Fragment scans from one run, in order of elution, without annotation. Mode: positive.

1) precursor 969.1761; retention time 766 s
283.2633	200
284.2662	57
969.1743	999

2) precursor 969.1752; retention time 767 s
283.2606	290
284.2664	41
966.7059	57
969.1728	999

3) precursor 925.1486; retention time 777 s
283.2580	107
577.5087	70
604.5380	53
925.1456	999

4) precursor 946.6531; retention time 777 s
283.2650	187
944.1827	30
946.6552	999

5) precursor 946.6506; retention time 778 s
283.2616	289
284.2661	43
944.6750	42
946.6560	999

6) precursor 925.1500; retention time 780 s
283.2651	292
601.5206	88
922.0251	72
925.1481	999

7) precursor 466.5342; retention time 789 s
242.2784	46
466.5355	999

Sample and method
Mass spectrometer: maXis
Study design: Grain, plant, animal-feed and complex food samples from the Global FoodOmics project were profiled by untargeted LC-MS/MS. The design is a survey of many different foods with no intervention.
Run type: blank
Method: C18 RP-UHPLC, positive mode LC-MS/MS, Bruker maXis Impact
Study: GFOP - Food - Plate22 grain complex
Repository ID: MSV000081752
